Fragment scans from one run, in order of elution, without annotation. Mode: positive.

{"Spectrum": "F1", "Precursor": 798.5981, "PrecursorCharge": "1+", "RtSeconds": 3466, "peak_mz": [755.6085, 739.5242, 657.6861, 184.8667, 183.9693], "h": [18, 64, 9, 3, 100]}

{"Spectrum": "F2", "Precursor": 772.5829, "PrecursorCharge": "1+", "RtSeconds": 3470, "peak_mz": [729.5692, 713.6019, 712.6917, 631.6473, 630.6636, 629.6552, 603.5956, 183.9985], "h": [4, 4, 3, 39, 11, 5, 4, 100]}

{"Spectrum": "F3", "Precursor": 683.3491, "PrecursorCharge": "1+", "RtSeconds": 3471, "peak_mz": [666.2780, 664.8365, 627.6453, 515.5324, 340.0222, 309.3856, 291.2263], "h": [74, 13, 4, 4, 25, 100, 16]}

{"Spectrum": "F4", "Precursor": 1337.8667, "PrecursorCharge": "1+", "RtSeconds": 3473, "peak_mz": [1319.6812, 1157.9757, 1135.9429, 1134.9607, 1134.0565, 1116.9498, 1055.7141, 971.8882, 970.8110, 969.8444, 954.7911, 881.8280, 808.7260, 786.7124, 784.6442, 714.3994, 630.7964, 390.3176], "h": [61, 11, 24, 19, 62, 52, 17, 100, 65, 18, 39, 15, 15, 21, 14, 13, 36, 11]}

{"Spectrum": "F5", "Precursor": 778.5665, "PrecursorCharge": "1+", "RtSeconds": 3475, "peak_mz": [760.6660, 759.7024, 637.6636, 394.3493, 393.3588, 392.3683, 390.3398, 389.3789, 387.3439, 386.3325, 385.3364, 295.3281, 294.3364], "h": [33, 17, 4, 40, 100, 82, 42, 16, 19, 37, 22, 3, 3]}

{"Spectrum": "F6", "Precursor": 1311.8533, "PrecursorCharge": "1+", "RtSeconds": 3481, "peak_mz": [1294.9988, 1294.0756, 1220.2159, 1200.1418, 1192.8579, 1149.9147, 1109.0063, 1091.0443, 1057.1351, 1029.7811, 971.8308, 964.0173, 928.7785, 832.9559, 760.6498, 604.8056, 552.6902, 519.3757], "h": [44, 100, 21, 22, 41, 35, 28, 44, 29, 36, 20, 22, 61, 51, 56, 71, 25, 24]}

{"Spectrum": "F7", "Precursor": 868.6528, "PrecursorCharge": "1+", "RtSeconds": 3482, "peak_mz": [685.4155, 683.5989, 631.1122, 575.5132, 563.5311, 504.3443, 399.2444, 246.0841, 232.8273, 219.8758, 184.0733, 146.9818], "h": [47, 11, 3, 4, 3, 16, 4, 3, 3, 3, 100, 6]}

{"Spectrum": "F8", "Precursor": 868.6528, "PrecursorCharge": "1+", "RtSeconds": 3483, "peak_mz": [850.8398, 810.7997, 809.7055, 808.7341, 783.7111, 686.7022, 685.6911, 683.7579, 683.0869, 586.5609, 504.5131, 478.5336, 184.0991], "h": [5, 74, 19, 18, 14, 3, 12, 100, 6, 6, 7, 4, 4]}

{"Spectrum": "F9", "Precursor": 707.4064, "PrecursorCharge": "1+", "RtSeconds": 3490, "peak_mz": [690.3112, 351.3706, 333.3541, 322.0610, 184.9824, 184.0288], "h": [46, 100, 26, 36, 5, 52]}

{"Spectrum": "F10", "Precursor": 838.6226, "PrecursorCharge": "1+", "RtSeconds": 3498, "peak_mz": [791.6448, 779.8734, 778.7158, 761.7333, 715.5670, 653.7065, 391.2522, 262.1534, 186.0491, 185.0258, 184.0084], "h": [8, 10, 7, 5, 12, 11, 4, 3, 6, 24, 100]}

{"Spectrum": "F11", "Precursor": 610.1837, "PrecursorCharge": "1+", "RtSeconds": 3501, "peak_mz": [418.9959, 415.0374, 400.9853, 355.0705, 344.9772, 299.0622, 285.0100, 281.0516, 266.9994, 239.0954, 221.0847, 167.0556, 149.0451], "h": [6, 10, 17, 100, 5, 19, 31, 20, 10, 13, 33, 3, 18]}

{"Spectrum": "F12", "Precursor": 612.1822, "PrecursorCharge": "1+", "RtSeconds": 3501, "peak_mz": [417.0357, 402.9833, 357.0683, 356.0710, 355.0706, 301.0591, 299.0622, 287.0071, 286.0103, 285.0100, 283.0488, 281.0516, 266.9993, 239.0953, 223.0813, 222.0852, 221.0847, 149.0451], "h": [13, 17, 100, 50, 70, 12, 15, 16, 12, 24, 11, 18, 8, 14, 14, 11, 37, 24]}

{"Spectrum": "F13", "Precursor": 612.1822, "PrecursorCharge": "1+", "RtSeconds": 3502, "peak_mz": [595.1992, 579.1470, 373.0847, 372.1079, 357.0637, 356.0898, 355.1037, 283.0550, 281.1000, 221.0537], "h": [4, 8, 5, 3, 100, 57, 65, 4, 4, 5]}

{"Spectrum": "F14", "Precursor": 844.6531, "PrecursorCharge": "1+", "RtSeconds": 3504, "peak_mz": [826.8088, 801.8931, 786.7440, 785.6786, 784.6140, 721.6406, 703.8061, 682.8420, 660.3487, 659.6957, 184.0487], "h": [8, 4, 38, 27, 7, 6, 5, 3, 5, 100, 18]}

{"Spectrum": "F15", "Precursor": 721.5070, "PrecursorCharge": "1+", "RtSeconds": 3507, "peak_mz": [675.1775, 613.6491, 607.3922, 551.3259, 496.0907, 384.8466, 353.1580, 346.8547, 260.9118, 186.0784, 185.0771, 184.0734, 173.7854], "h": [4, 4, 9, 15, 4, 4, 4, 4, 4, 6, 19, 100, 4]}

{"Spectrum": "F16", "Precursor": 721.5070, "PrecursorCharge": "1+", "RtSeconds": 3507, "peak_mz": [704.8362, 703.8046, 702.8273, 693.6760, 689.8566, 663.8218, 661.7448, 633.0243, 606.9601, 597.8027, 580.7927, 579.5862, 463.7833, 452.3467, 325.1815, 297.3693, 185.1280, 184.1215], "h": [14, 14, 5, 4, 5, 9, 7, 4, 4, 9, 39, 9, 6, 4, 3, 4, 8, 100]}

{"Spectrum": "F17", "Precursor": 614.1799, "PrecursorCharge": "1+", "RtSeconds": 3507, "peak_mz": [404.9801, 402.9836, 359.0658, 358.0682, 357.0680, 356.0710, 355.0705, 301.0593, 287.0069, 286.0106, 285.0101, 283.0486, 241.0920, 223.0813, 222.0851, 221.0845, 151.0417, 149.0450], "h": [12, 10, 54, 51, 100, 30, 23, 17, 28, 10, 12, 15, 12, 24, 12, 23, 11, 23]}

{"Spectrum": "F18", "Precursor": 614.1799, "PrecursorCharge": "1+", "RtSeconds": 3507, "peak_mz": [597.0685, 581.1857, 374.1693, 373.1130, 359.0887, 358.0962, 357.0765, 356.0897, 355.0801, 283.0746, 223.0286], "h": [5, 9, 3, 4, 63, 52, 100, 32, 18, 4, 3]}

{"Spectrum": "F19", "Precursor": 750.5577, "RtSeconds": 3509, "peak_mz": [707.4988, 657.4862, 626.5229, 625.3057, 609.5191, 587.5425, 569.5212, 459.4509, 441.2420, 387.2852, 361.2681, 305.2852, 186.0780, 185.0771, 184.0734, 164.0082, 146.9812, 120.9661], "h": [50, 4, 11, 4, 17, 10, 4, 4, 7, 5, 5, 5, 11, 19, 100, 39, 10, 13]}

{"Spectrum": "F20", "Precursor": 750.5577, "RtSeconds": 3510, "peak_mz": [732.8138, 707.6575, 663.5981, 627.7110, 626.7100, 625.5747, 609.7283, 459.3921, 412.3593, 390.3630, 387.4526, 364.4322, 185.0756, 184.0433], "h": [6, 100, 9, 3, 28, 5, 8, 4, 13, 5, 4, 5, 6, 16]}

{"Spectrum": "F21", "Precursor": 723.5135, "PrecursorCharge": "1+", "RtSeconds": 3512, "peak_mz": [706.0818, 704.6710, 664.6091, 663.6829, 662.8992, 625.6751, 608.4937, 600.5460, 599.5762, 577.6180, 184.0718], "h": [4, 3, 90, 57, 5, 3, 6, 3, 100, 10, 6]}

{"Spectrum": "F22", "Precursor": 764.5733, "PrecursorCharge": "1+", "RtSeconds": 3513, "peak_mz": [387.2891, 264.2688, 186.0776, 185.0769, 184.0734, 102.1275], "h": [4, 7, 9, 10, 30, 100]}

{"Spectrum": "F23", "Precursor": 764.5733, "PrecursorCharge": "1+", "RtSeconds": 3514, "peak_mz": [746.7173, 745.7542, 665.6716, 664.5758, 663.5135, 623.7146, 602.7271, 586.7739, 584.6643, 579.6962, 387.3279, 378.3137, 264.2585, 236.2491, 187.0924, 186.0215, 185.0095, 184.0184], "h": [17, 6, 16, 15, 13, 8, 15, 8, 59, 19, 39, 98, 26, 4, 6, 35, 41, 100]}

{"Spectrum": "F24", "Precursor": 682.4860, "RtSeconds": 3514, "peak_mz": [665.6287, 664.7863, 663.9718, 654.7948, 650.6939, 608.8151, 605.6646, 584.6216, 562.6896, 547.4673, 535.6490, 526.6899, 493.6941, 441.2761, 423.3522, 383.7931, 309.3024, 308.2177], "h": [100, 26, 12, 6, 5, 4, 5, 6, 4, 6, 7, 7, 6, 6, 5, 6, 5, 6]}

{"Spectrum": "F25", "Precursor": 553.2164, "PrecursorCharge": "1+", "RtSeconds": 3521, "peak_mz": [497.2722, 496.2692, 495.2805, 441.2099, 440.2067, 439.2023, 385.1464, 384.1414], "h": [100, 63, 4, 37, 36, 7, 6, 7]}

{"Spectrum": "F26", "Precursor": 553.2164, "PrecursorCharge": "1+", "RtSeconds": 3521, "peak_mz": [536.1814, 497.3878, 496.4457, 495.4640], "h": [10, 33, 100, 14]}

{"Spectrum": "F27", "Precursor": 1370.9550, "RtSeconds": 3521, "peak_mz": [1256.1414, 1233.5378, 1227.0427, 1226.2308, 1079.9141, 992.8787, 880.1068, 873.0696, 787.7980, 786.8895, 782.8071, 759.9529, 693.6660, 587.6790, 533.5485], "h": [3, 10, 4, 19, 11, 4, 4, 4, 38, 100, 4, 4, 3, 7, 4]}

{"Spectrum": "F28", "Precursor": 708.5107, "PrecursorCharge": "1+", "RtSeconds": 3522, "peak_mz": [664.4556, 608.3955, 607.3917, 552.3326, 551.3302, 496.2694, 495.2673, 440.2042, 439.1996, 184.0729], "h": [9, 56, 7, 100, 26, 63, 29, 3, 3, 4]}

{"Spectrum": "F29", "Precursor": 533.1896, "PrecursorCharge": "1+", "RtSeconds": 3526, "peak_mz": [525.0166, 516.6282, 515.6548, 514.5862, 505.7606, 473.4802, 445.4518, 443.2123, 421.4294, 369.1509, 295.1275, 265.2642, 263.2892, 239.0302, 235.2652, 221.1241, 179.1354, 149.1179], "h": [5, 24, 100, 22, 6, 5, 15, 7, 5, 23, 17, 17, 6, 9, 4, 25, 7, 5]}

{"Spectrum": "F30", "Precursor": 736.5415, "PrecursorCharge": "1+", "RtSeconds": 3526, "peak_mz": [296.3225, 295.3188, 294.3155, 186.0777, 185.0770, 184.0735], "h": [3, 11, 10, 11, 26, 100]}

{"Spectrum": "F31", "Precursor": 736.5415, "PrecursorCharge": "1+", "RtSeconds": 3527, "peak_mz": [663.5730, 607.4802, 295.3656, 186.0651, 185.0516, 184.0579], "h": [53, 3, 18, 8, 26, 100]}

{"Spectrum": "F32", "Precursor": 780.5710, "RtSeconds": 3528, "peak_mz": [721.4760, 639.5743, 597.4849, 394.2990, 393.2953, 392.2926, 389.2962, 388.2927, 387.2892, 295.3195, 184.0734, 146.9819, 131.0853, 121.1007, 119.0851, 118.1234, 95.0852, 93.0699], "h": [3, 9, 7, 10, 18, 13, 65, 100, 56, 6, 80, 6, 4, 3, 4, 4, 4, 4]}

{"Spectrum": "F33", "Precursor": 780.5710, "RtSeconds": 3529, "peak_mz": [762.7482, 761.6710, 721.6746, 639.6915, 638.7126, 419.3651, 394.3665, 393.3644, 392.3711, 390.3590, 389.3483, 388.3752, 387.3435, 365.3138], "h": [23, 8, 10, 33, 4, 3, 47, 100, 72, 3, 25, 40, 24, 4]}

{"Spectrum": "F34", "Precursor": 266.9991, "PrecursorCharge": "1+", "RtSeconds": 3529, "peak_mz": [224.9789, 223.9783], "h": [100, 27]}

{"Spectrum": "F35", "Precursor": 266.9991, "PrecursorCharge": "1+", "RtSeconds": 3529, "peak_mz": [250.1812, 249.0661, 239.2401, 231.1278, 225.1870, 221.2412, 211.0752, 209.1720, 207.2002, 193.1089, 169.0819, 157.0902, 155.1680, 121.1002, 119.0229, 109.0452, 96.9436, 83.0790], "h": [7, 100, 7, 16, 7, 18, 8, 13, 9, 16, 39, 8, 16, 19, 10, 8, 7, 5]}

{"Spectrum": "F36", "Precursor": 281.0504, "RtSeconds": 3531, "peak_mz": [281.0514, 265.0192], "h": [100, 2]}

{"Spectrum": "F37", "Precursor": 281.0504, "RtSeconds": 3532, "peak_mz": [263.2486, 249.1534, 245.2400, 239.2505, 235.1499, 223.1650, 221.1736, 211.1711, 209.1973, 207.2093, 201.1548, 197.1667, 167.1094, 157.1394, 151.1024, 149.9761, 125.0896, 123.0476], "h": [100, 3, 22, 6, 9, 20, 12, 19, 9, 6, 4, 4, 3, 11, 7, 8, 4, 3]}

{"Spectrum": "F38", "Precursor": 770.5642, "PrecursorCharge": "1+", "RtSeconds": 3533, "peak_mz": [629.5504, 341.3052, 184.0735], "h": [33, 18, 100]}

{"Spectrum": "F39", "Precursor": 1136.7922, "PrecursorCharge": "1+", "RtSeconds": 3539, "peak_mz": [1118.9462, 1076.9227, 974.7119, 956.7847, 794.5636, 650.4711, 632.8370, 631.7718, 630.7781, 614.4240, 568.7921], "h": [100, 4, 4, 16, 5, 3, 23, 30, 13, 5, 3]}

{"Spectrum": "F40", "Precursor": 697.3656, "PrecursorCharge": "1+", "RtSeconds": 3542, "peak_mz": [680.3618, 679.2108, 340.0777, 323.3348, 305.3205], "h": [53, 9, 26, 100, 19]}

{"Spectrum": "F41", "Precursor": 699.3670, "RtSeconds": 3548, "peak_mz": [682.3250, 681.0891, 574.6453, 342.0347, 341.0944, 340.0528, 324.3201, 323.3216], "h": [100, 15, 3, 16, 13, 19, 44, 96]}

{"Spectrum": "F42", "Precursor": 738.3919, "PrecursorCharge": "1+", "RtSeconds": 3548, "peak_mz": [716.1653, 695.5026, 614.5302, 597.5267, 592.5342, 575.5489, 378.2782, 369.0981, 361.2734, 295.3230, 293.2819, 186.0778, 185.0770, 184.0734, 164.0083, 146.9819, 120.9659, 95.0853], "h": [5, 25, 6, 8, 6, 6, 5, 5, 13, 6, 14, 35, 36, 100, 20, 24, 14, 8]}

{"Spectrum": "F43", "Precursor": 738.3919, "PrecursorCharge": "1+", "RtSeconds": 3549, "peak_mz": [721.7037, 720.8435, 720.1041, 695.6892, 679.6345, 665.5770, 663.7269, 640.6970, 615.5915, 614.6649, 613.7001, 597.7454, 378.3440, 361.4199, 186.0167, 185.1578, 184.1158, 164.1893], "h": [20, 40, 8, 82, 23, 10, 17, 8, 7, 56, 16, 7, 100, 31, 15, 7, 12, 6]}

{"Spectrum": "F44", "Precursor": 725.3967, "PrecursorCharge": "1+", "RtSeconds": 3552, "peak_mz": [707.6905, 706.7359, 682.5818, 681.5443, 667.8498, 666.5616, 627.6365, 605.6369, 601.6144, 600.5569, 599.5876, 583.6529, 578.7807, 459.2866, 386.3017, 365.2555, 364.2729, 361.2607], "h": [12, 7, 27, 61, 5, 54, 76, 10, 22, 100, 6, 4, 5, 5, 8, 20, 35, 8]}

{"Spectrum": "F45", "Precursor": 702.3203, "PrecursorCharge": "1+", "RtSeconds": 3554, "peak_mz": [702.3210, 364.2620, 339.2892, 313.2742, 311.2587, 266.2848, 184.0734, 135.1175, 95.0851], "h": [60, 14, 100, 13, 12, 8, 4, 4, 3]}

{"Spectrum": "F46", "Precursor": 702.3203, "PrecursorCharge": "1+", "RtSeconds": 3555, "peak_mz": [684.5239, 392.3772, 390.3629, 364.2773, 339.2917, 311.3223], "h": [18, 14, 13, 100, 25, 3]}

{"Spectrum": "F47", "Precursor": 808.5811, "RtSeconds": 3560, "peak_mz": [808.5837, 749.5096, 625.5170, 603.5353, 184.0737, 146.9820], "h": [23, 39, 73, 25, 100, 45]}

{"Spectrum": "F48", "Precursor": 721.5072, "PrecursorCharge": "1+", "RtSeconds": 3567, "peak_mz": [580.5394, 371.0470, 186.0777, 185.0772, 184.0735, 124.9999], "h": [21, 39, 8, 18, 100, 3]}

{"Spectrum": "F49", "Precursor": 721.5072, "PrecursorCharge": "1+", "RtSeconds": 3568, "peak_mz": [704.8312, 703.7828, 597.6923, 580.6840, 579.6060, 371.1158, 186.1535, 185.0171, 184.0463], "h": [3, 4, 4, 100, 7, 39, 4, 4, 28]}

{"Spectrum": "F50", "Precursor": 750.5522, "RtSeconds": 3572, "peak_mz": [732.7167, 707.6305, 626.7296, 625.6328, 609.6689, 608.7726, 607.6831, 606.7282, 392.3867, 390.3926, 387.3264, 364.3486, 361.3677, 186.0489, 185.0069, 183.9848], "h": [8, 17, 29, 19, 88, 25, 34, 5, 7, 14, 8, 14, 4, 4, 22, 100]}

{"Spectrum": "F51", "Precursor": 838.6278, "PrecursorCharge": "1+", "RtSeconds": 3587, "peak_mz": [791.7429, 779.7214, 778.7004, 653.7029, 185.0204, 183.9991], "h": [5, 11, 11, 10, 6, 100]}

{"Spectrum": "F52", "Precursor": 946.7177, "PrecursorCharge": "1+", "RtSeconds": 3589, "peak_mz": [790.3032, 604.6003, 574.5872, 307.2637, 282.2788, 264.2685, 252.2689, 184.0733], "h": [4, 11, 5, 13, 14, 100, 10, 31]}

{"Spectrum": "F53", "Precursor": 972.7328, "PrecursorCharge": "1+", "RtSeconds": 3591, "peak_mz": [904.3835, 870.0904, 688.4376, 684.2200, 589.3087, 564.4982, 384.8221, 335.3752, 322.6568, 316.0534, 184.0737], "h": [26, 28, 25, 29, 24, 24, 25, 23, 21, 20, 100]}

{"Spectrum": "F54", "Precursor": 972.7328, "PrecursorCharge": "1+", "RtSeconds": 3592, "peak_mz": [954.8718, 808.6799, 792.9160, 648.8659, 630.7394], "h": [100, 5, 6, 6, 57]}

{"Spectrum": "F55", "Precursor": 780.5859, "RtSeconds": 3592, "peak_mz": [721.4755, 639.5720, 597.4836, 394.2986, 393.2963, 392.2927, 391.3210, 390.2763, 389.2966, 388.2931, 387.2896, 356.2957, 295.3188, 265.2723, 264.2689, 184.0736, 146.9819, 95.0854], "h": [6, 73, 12, 11, 20, 14, 28, 5, 70, 100, 53, 6, 6, 22, 29, 48, 8, 5]}

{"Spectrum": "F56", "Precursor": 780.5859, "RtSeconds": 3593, "peak_mz": [762.6707, 761.6854, 721.5958, 639.6521, 599.6887, 394.3457, 393.3349, 392.3338, 391.3629, 390.3051, 389.3248, 388.3282, 387.3710, 264.2442], "h": [13, 4, 9, 100, 8, 21, 45, 33, 4, 9, 9, 15, 10, 3]}

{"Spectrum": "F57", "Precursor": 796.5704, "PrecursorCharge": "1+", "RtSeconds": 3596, "peak_mz": [737.6885, 655.7233, 613.6758, 184.0654], "h": [58, 100, 15, 42]}

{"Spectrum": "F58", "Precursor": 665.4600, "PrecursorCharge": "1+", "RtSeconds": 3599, "peak_mz": [610.1694, 609.5057, 608.6307, 607.6772, 553.5217, 552.5336], "h": [3, 80, 100, 10, 8, 11]}

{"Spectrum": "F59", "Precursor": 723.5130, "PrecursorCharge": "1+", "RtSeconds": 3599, "peak_mz": [599.4993, 598.5529, 577.5182, 552.3188, 496.7103, 186.0779, 185.0769, 184.0734, 146.9818, 95.0850], "h": [31, 22, 30, 5, 3, 20, 32, 100, 100, 4]}

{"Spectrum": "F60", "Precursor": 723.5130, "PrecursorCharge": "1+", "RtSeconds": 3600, "peak_mz": [706.5518, 705.5417, 678.6996, 664.6102, 599.6409, 598.7026, 577.7338, 185.1051, 184.0060], "h": [6, 9, 4, 19, 100, 15, 8, 5, 9]}

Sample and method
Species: Homo sapiens
Instrument: LTQ Orbitrap Velos
This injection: material: primary lung fibroblasts; method: lipidomics LC-MS/MS, positive mode, HSS T3, LTQ Orbitrap Velos; treatment: icMERS-CoV infection; time: 0 h
Title: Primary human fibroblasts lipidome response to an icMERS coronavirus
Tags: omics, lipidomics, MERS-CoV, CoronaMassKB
